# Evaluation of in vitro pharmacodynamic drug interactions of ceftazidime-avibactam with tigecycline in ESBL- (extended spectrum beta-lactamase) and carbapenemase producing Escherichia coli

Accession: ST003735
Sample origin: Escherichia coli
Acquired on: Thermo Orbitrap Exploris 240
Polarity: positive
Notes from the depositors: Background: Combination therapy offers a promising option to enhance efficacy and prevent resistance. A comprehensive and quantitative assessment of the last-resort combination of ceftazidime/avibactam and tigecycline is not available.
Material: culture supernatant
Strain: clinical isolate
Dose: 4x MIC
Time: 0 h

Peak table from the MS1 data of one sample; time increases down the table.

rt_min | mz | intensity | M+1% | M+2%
6.94 | 412.219 | 5.2e5 | - | -
6.96 | 380.179 | 5.1e6 | 22 | -
6.96 | 346.197 | 2.7e6 | - | -
6.96 | 744.412 | 1.5e6 | 40 | -
6.96 | 396.153 | 1.5e6 | - | -
6.96 | 271.128 | 1.3e6 | - | -
6.96 | 570.312 | 1.2e6 | - | -
6.96 | 636.326 | 9.8e5 | - | -
6.96 | 68.049 | 7.7e5 | - | -
6.96 | 425.179 | 7.4e5 | - | -
6.96 | 629.349 | 7.3e5 | - | -
6.96 | 359.194 | 5.5e5 | - | -
6.96 | 240.117 | 5.5e5 | - | -
6.97 | 240.134 | 1.8e6 | - | -
6.97 | 142.086 | 8.1e5 | - | -
6.97 | 503.270 | 7.6e5 | - | -
6.99 | 187.107 | 2.9e6 | - | -
6.99 | 366.177 | 2.0e6 | 19 | -
6.99 | 442.197 | 1.3e6 | 23 | -
7.00 | 275.123 | 1.5e6 | - | -
7.00 | 451.218 | 1.1e6 | - | -
7.00 | 513.237 | 8.1e5 | - | -
7.02 | 237.087 | 4.8e6 | 12 | -
7.02 | 195.087 | 1.8e6 | 15 | -
7.02 | 507.244 | 1.3e6 | - | -
7.02 | 440.213 | 8.1e5 | - | -
7.02 | 146.060 | 5.7e5 | - | -
7.02 | 301.119 | 5.2e5 | - | -
7.03 | 495.244 | 2.1e6 | 30 | -
7.03 | 400.218 | 1.9e6 | 23 | 102
7.03 | 177.102 | 8.3e5 | - | -
7.03 | 491.253 | 7.4e5 | - | -
7.05 | 281.160 | 2.3e6 | 15 | -
7.05 | 409.205 | 1.9e6 | - | -
7.05 | 431.249 | 7.7e5 | 26 | -
7.05 | 347.171 | 5.3e5 | - | -
7.06 | 509.260 | 1.1e6 | 26 | -
7.06 | 599.339 | 8.6e5 | 44 | -
7.08 | 378.169 | 3.2e6 | 21 | -
7.08 | 267.134 | 1.3e6 | 18 | -
7.08 | 246.144 | 1.1e6 | - | -
7.08 | 443.261 | 8.3e5 | - | -
7.08 | 229.143 | 5.4e5 | - | -
7.08 | 374.192 | 5.2e5 | - | -
7.10 | 383.200 | 1.0e6 | - | -
7.10 | 339.166 | 8.5e5 | - | -
7.10 | 317.181 | 6.1e5 | - | -
7.10 | 310.176 | 5.3e5 | - | -
7.11 | 302.182 | 7.9e5 | - | -
7.11 | 459.256 | 6.3e5 | - | -
7.13 | 104.053 | 2.4e6 | - | -
7.13 | 496.287 | 1.8e6 | 26 | -
7.13 | 470.260 | 9.7e5 | - | -
7.13 | 566.292 | 9.3e5 | 32 | -
7.13 | 417.180 | 5.6e5 | - | -
7.14 | 217.118 | 1.1e6 | - | -
7.14 | 173.092 | 1.0e6 | - | -
7.14 | 477.236 | 8.2e5 | 34 | -
7.14 | 489.255 | 8.1e5 | 36 | -
7.16 | 358.160 | 1.8e6 | - | -
7.16 | 463.216 | 1.5e6 | 16 | -
7.16 | 357.213 | 1.4e6 | - | -
7.16 | 371.228 | 1.3e6 | 29 | -
7.16 | 356.145 | 8.7e5 | 21 | -
7.16 | 483.292 | 5.9e5 | - | -
7.17 | 313.121 | 2.0e6 | 18 | -
7.17 | 230.092 | 1.0e6 | 19 | -
7.19 | 143.118 | 3.3e6 | 8 | -
7.19 | 171.113 | 1.4e6 | - | -
7.19 | 514.285 | 9.6e5 | - | -
7.20 | 523.239 | 1.1e6 | - | -
7.20 | 147.113 | 5.3e5 | - | -
7.20 | 228.419 | 4.9e5 | - | -
7.22 | 280.131 | 2.2e6 | - | -
7.22 | 301.115 | 9.8e5 | - | -
7.22 | 321.168 | 8.0e5 | - | -
7.22 | 443.240 | 6.0e5 | - | -
7.23 | 557.260 | 3.9e6 | 27 | -
7.23 | 513.281 | 3.3e6 | - | -
7.23 | 70.064 | 3.3e6 | - | -
7.23 | 468.281 | 9.4e5 | 26 | -
7.23 | 71.069 | 7.7e5 | - | -
7.23 | 69.784 | 7.1e5 | - | -
7.23 | 60.043 | 6.6e5 | - | -
7.23 | 622.307 | 6.6e5 | - | -
7.23 | 660.323 | 5.8e5 | 36 | -
7.25 | 568.296 | 1.4e6 | 24 | -
7.25 | 527.281 | 1.3e6 | 29 | -
7.25 | 607.307 | 9.2e5 | - | -
7.27 | 329.181 | 5.8e6 | 15 | -
7.27 | 117.074 | 5.8e6 | - | -
7.27 | 447.244 | 5.2e6 | 18 | -
7.27 | 146.081 | 6.9e5 | - | -
7.27 | 350.174 | 5.8e5 | - | -
7.28 | 471.255 | 2.9e6 | 18 | -
7.28 | 692.360 | 2.2e6 | 34 | -
7.28 | 260.160 | 1.3e6 | - | -
7.28 | 189.130 | 8.0e5 | - | -
7.28 | 158.081 | 5.3e5 | - | -
7.28 | 351.163 | 5.2e5 | - | -
